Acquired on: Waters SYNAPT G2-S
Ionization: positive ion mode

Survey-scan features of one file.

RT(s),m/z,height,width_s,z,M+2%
20,295.894,3.3e3,7,-,-
20,213.865,3.2e3,6,-,-
20,138.972,3.1e3,5,-,-
20,301.860,2.8e3,6,-,-
20,182.962,2.7e3,6,-,-
20,137.886,2.7e3,7,-,-
20,197.893,2.4e3,6,-,-
20,266.891,2.3e3,7,-,-
20,92.967,2.2e3,6,-,-
20,215.070,2.1e3,5,-,-
20,208.912,2.0e3,5,-,-
20,313.905,1.8e3,5,-,-
22,98.961,7.3e3,10,-,-
22,97.969,7.1e3,10,-,-
22,93.975,5.2e3,8,-,-
22,240.888,4.8e3,7,-,-
22,621.368,3.6e3,8,1,-
22,139.988,3.6e3,9,-,-
22,100.957,3.6e3,10,-,-
22,473.265,3.3e3,6,-,-
22,229.893,3.1e3,7,-,-
22,557.410,2.9e3,7,-,-
22,423.362,2.9e3,9,-,-
22,345.102,2.9e3,8,-,-
22,131.930,2.8e3,10,-,-
22,164.873,2.7e3,6,-,-
22,421.315,2.7e3,8,-,-
22,578.341,2.6e3,9,-,-
22,721.505,2.6e3,10,-,-
22,156.890,2.6e3,7,-,-
22,549.415,2.5e3,9,-,-
22,814.499,2.5e3,9,-,-
22,342.238,2.5e3,10,-,-
22,161.133,2.5e3,8,-,-
22,96.972,2.4e3,5,-,-
22,659.981,2.3e3,7,-,-
22,395.292,2.2e3,8,-,-
22,458.788,2.2e3,10,-,-
22,173.133,2.2e3,9,-,-
22,141.959,2.2e3,6,-,-
22,310.170,2.2e3,5,-,-
22,440.812,2.2e3,9,-,-
22,384.235,2.1e3,9,-,-
22,282.279,2.0e3,12,-,-
22,892.540,1.9e3,7,-,-
22,630.478,1.8e3,7,-,-
22,406.248,1.7e3,12,-,-
23,283.180,3.5e5,7,1,2
23,228.269,7.4e4,7,1,-
23,305.162,5.4e4,8,1,-
23,256.300,5.1e4,7,1,-
23,752.587,5.0e4,9,1,13
23,123.056,4.9e4,8,1,-
23,453.167,4.7e4,8,1,12
23,227.201,4.5e4,9,1,-
23,796.613,3.9e4,9,1,15
23,415.211,3.6e4,8,1,6
23,437.193,3.6e4,8,1,11
23,664.535,3.6e4,9,1,10
23,288.290,3.1e4,7,1,-
23,149.023,2.7e4,8,1,-
23,840.639,2.5e4,9,1,19
23,570.420,2.4e4,8,1,-
23,269.099,2.3e4,9,1,-
23,572.435,2.3e4,8,1,-
23,616.462,2.3e4,8,1,10
23,526.394,2.1e4,8,1,-
23,614.447,2.0e4,8,1,-
23,284.331,2.0e4,8,1,-
23,660.488,2.0e4,8,1,11
23,528.409,1.9e4,8,1,-
23,244.263,1.8e4,7,1,-
23,704.514,1.6e4,8,1,-
23,119.086,1.5e4,8,-,-
23,520.332,1.4e4,8,1,-
23,658.473,1.4e4,8,1,-
23,415.253,1.4e4,8,1,-
23,332.331,1.4e4,7,1,-
23,620.509,1.3e4,10,1,-
23,564.359,1.3e4,8,1,-
23,476.306,1.3e4,8,1,-
23,372.242,1.3e4,7,1,-
23,371.227,1.3e4,8,-,-
23,459.280,1.2e4,8,-,-
23,482.368,1.1e4,8,1,-
23,316.321,1.1e4,8,1,-
23,484.384,1.1e4,8,1,-
23,261.131,1.1e4,6,-,-
23,381.297,1.0e4,8,1,-
23,748.540,1.0e4,8,1,-
23,133.086,1.0e4,8,-,-
23,503.306,9.8e3,8,1,25
23,432.280,9.6e3,8,1,-
23,487.324,9.2e3,8,-,-
23,531.350,9.2e3,7,-,-
23,327.201,8.9e3,8,-,-
23,652.410,8.3e3,10,1,-
23,702.499,8.3e3,8,1,-
23,443.297,8.3e3,8,-,-
23,272.295,8.0e3,8,-,-
23,547.330,8.0e3,8,1,31
23,928.691,8.0e3,9,1,-
23,393.209,7.9e3,7,-,-
23,591.356,7.1e3,8,1,-
23,460.272,7.1e3,7,-,-
23,311.167,6.8e3,7,-,-
23,360.323,6.8e3,9,1,-
23,437.235,6.7e3,7,-,-
23,575.376,6.6e3,8,1,-
23,177.112,6.6e3,10,-,-
23,339.198,6.5e3,7,-,-
23,352.194,6.5e3,7,-,-
23,638.395,6.4e3,7,1,-
23,380.224,6.3e3,7,-,-
23,281.165,6.2e3,8,-,-
23,481.262,6.2e3,7,1,-
23,427.356,6.0e3,9,-,-
23,722.503,6.0e3,8,1,-
23,443.266,5.9e3,7,-,-
23,245.079,5.9e3,6,-,-
23,388.253,5.8e3,8,-,-
23,516.243,5.8e3,8,1,-
23,324.243,5.8e3,7,-,-
23,474.260,5.6e3,6,-,-
23,360.362,5.5e3,7,-,-
23,792.566,5.5e3,8,1,-
23,682.421,5.5e3,8,1,-
23,411.362,5.5e3,8,1,-
23,746.525,5.1e3,8,1,-
23,89.060,5.1e3,8,-,-
23,726.446,5.0e3,7,-,-
23,696.436,4.9e3,9,1,-
23,635.381,4.8e3,8,-,-
23,440.358,4.8e3,8,-,-
23,594.369,4.7e3,8,-,-
23,619.403,4.7e3,7,-,-
23,509.368,4.7e3,8,-,-
23,429.372,4.6e3,9,-,-
23,395.206,4.6e3,10,-,-
23,569.314,4.5e3,9,-,-
23,647.412,4.5e3,7,-,-
23,105.070,4.5e3,8,-,-
23,465.341,4.4e3,8,-,-
23,311.294,4.4e3,11,-,-
23,321.135,4.4e3,8,-,-
23,250.178,4.3e3,10,-,-
23,489.338,4.2e3,8,-,-
23,533.364,4.2e3,8,-,-
23,353.266,4.2e3,7,-,-
23,576.483,4.2e3,10,1,-
23,387.242,4.2e3,8,-,-
23,121.029,4.2e3,8,-,-
23,399.271,4.1e3,8,-,-
23,467.357,4.0e3,8,-,-
23,685.468,3.9e3,10,-,-
23,358.227,3.9e3,6,-,-
23,511.382,3.9e3,8,-,-
23,423.330,3.9e3,8,-,-
23,550.342,3.9e3,7,-,-
23,590.425,3.8e3,8,-,-
23,555.409,3.7e3,8,-,-
23,303.304,3.7e3,8,-,-
23,489.208,3.7e3,11,-,-
23,770.473,3.6e3,8,-,-
23,577.391,3.6e3,8,-,-
23,91.055,3.6e3,7,-,-
23,188.648,3.5e3,7,-,-
23,643.350,3.5e3,4,-,-
23,836.592,3.5e3,8,1,-
23,613.339,3.4e3,9,-,-
23,641.441,3.4e3,7,-,-
23,163.039,3.3e3,5,-,-
23,972.718,3.3e3,9,1,-
23,634.451,3.3e3,9,-,-
23,679.407,3.3e3,8,-,-
23,758.562,3.2e3,10,-,-
23,636.382,3.2e3,8,-,-
23,678.477,3.2e3,8,-,-
23,427.317,3.2e3,8,-,-
23,577.344,3.2e3,9,-,-
23,823.313,3.2e3,12,-,-
23,709.470,3.1e3,6,-,-
23,740.462,3.1e3,10,1,-
23,599.323,3.1e3,5,-,-
23,440.210,3.0e3,9,-,-
23,497.235,3.0e3,8,-,-
23,595.372,3.0e3,7,-,-
23,533.316,3.0e3,7,-,-
23,637.388,2.9e3,8,-,-
23,304.301,2.9e3,8,-,-
23,511.325,2.9e3,8,-,-
23,593.439,2.9e3,10,-,-
23,368.425,2.9e3,8,-,-
23,556.409,2.8e3,7,-,-
23,681.493,2.8e3,11,2,-
23,285.094,2.8e3,10,-,-
23,304.285,2.8e3,7,-,-
23,355.298,2.8e3,10,-,-
23,687.376,2.7e3,9,-,-
23,445.311,2.7e3,6,-,-
